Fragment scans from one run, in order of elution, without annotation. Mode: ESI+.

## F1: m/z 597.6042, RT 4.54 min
# main peaks (>15%)
177.112	133.086	221.138	265.162	199.126	102.066	146.094	243.151	155.099	168.106

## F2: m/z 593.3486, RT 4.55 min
# main peaks (>15%)
133.085	177.112	221.139	124.080	265.164	102.067	243.151	591.315	146.093	199.123

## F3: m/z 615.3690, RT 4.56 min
# main peaks (>15%)
133.086	177.112	221.138	199.124	155.099	265.163	124.080	243.150	102.068	144.077

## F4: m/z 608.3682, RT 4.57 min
# main peaks (>15%)
180.102	177.112	133.086	303.172	146.094	155.099	243.151	221.138	199.125	124.079

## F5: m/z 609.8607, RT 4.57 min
# main peaks (>15%)
180.101	177.112	133.086	303.171	221.139	243.151	102.068	199.125	155.099	146.094

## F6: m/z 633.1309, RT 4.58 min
# main peaks (>15%)
177.112	133.086	221.137	199.125	124.080	146.094	265.165	102.067	243.151	155.098

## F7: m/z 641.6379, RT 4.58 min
# main peaks (>15%)
177.112	133.086	221.139	155.099	265.164	124.081	102.068	199.125	243.150	146.094

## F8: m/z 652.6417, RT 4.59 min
# main peaks (>15%)
133.086	177.112	221.139	243.152	102.067	199.125	155.099	124.081	265.163	146.094

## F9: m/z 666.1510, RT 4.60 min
# main peaks (>15%)
133.085	221.138	177.112	265.165	243.152	102.067	199.124	124.081	309.188	155.099

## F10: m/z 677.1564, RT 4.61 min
# main peaks (>15%)
133.086	177.112	221.139	124.080	199.125	102.068	243.151	265.164	155.099	309.190

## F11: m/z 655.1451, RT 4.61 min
# main peaks (>15%)
177.112	133.086	221.139	243.152	265.161	199.123	102.067	168.107	155.099	124.080

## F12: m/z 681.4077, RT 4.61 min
# main peaks (>15%)
133.086	177.112	124.080	265.164	146.092	243.154	144.077	102.068	168.106	199.125

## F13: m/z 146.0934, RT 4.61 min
# main peaks (>15%)
121.966	103.955	131.961	123.964	133.960	105.954
# other peaks (<15%)
134.963	122.964

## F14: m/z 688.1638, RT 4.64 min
# main peaks (>15%)
133.086	177.114	199.125	146.092	155.099	243.152	265.164	221.139	124.081
# other peaks (<15%)
144.077

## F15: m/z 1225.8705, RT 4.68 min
# main peaks (>15%)
355.264	373.275	817.582	818.585	356.267	374.278	391.284
# other peaks (<15%)
819.587	337.253	799.569

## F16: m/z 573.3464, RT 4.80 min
# main peaks (>15%)
177.112	133.086	221.138	146.094	124.081	199.125	155.099	168.107	102.067	265.165

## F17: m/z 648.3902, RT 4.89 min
# main peaks (>15%)
133.086	177.112	102.067	221.138	265.165	124.080	155.100	243.151	146.094	199.124

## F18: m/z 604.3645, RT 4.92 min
# main peaks (>15%)
177.113	133.086	221.139	102.067	146.094	124.080	265.164	168.107	199.126	243.152

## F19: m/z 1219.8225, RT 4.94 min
# main peaks (>15%)
389.269	813.551	407.279	353.248	814.554	371.258	390.272	408.283	354.251
# other peaks (<15%)
815.556

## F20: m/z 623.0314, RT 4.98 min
# main peaks (>15%)
133.086	177.112	623.030	221.138	333.180	146.094	540.005	124.080	102.068	168.107

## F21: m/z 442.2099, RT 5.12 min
# main peaks (>15%)
442.208	188.069
# other peaks (<15%)
130.046	189.071	313.154	180.099	317.121	325.158	236.040	440.257

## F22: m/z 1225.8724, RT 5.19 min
# main peaks (>15%)
373.277	817.585	355.267	818.588	374.279	356.268	819.590	391.284
# other peaks (<15%)
375.279	799.571

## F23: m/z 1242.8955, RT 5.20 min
# main peaks (>15%)
373.274	426.322	834.610	355.263	835.611	374.278	817.581	427.324
# other peaks (<15%)
818.586	391.283

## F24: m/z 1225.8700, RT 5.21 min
# main peaks (>15%)
373.275	355.264	817.582	818.585	374.278	356.266
# other peaks (<15%)
819.587	391.285	375.279	337.252

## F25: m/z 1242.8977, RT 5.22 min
# main peaks (>15%)
373.273	834.608	426.320	355.264	835.610	427.323	817.578	374.277
# other peaks (<15%)
431.275	391.283

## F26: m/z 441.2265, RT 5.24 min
# main peaks (>15%)
441.225	423.214	405.203	211.111	145.066	161.097	395.217	417.171	143.085	319.222

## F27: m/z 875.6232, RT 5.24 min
# main peaks (>15%)
470.381	399.325	381.314	417.334	355.263	431.312	373.276	861.637	413.302	426.319

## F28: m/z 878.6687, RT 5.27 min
# main peaks (>15%)
470.383	399.324	381.313	417.335	471.384	861.643	400.325	862.648	418.334	382.319

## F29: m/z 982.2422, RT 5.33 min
# main peaks (>15%)
357.282	358.284	785.594	375.290	786.096	786.597	339.268	767.582
# other peaks (<15%)
749.571	589.446

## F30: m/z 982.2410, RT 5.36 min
# main peaks (>15%)
357.278	358.281	375.289
# other peaks (<15%)
339.266	785.587	359.287	376.295	749.564	340.268	275.205

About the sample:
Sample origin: Homo sapiens
Mass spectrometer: maXis
Study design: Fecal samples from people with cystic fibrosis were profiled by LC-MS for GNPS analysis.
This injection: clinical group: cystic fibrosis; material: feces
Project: CF Fecal study
Accession: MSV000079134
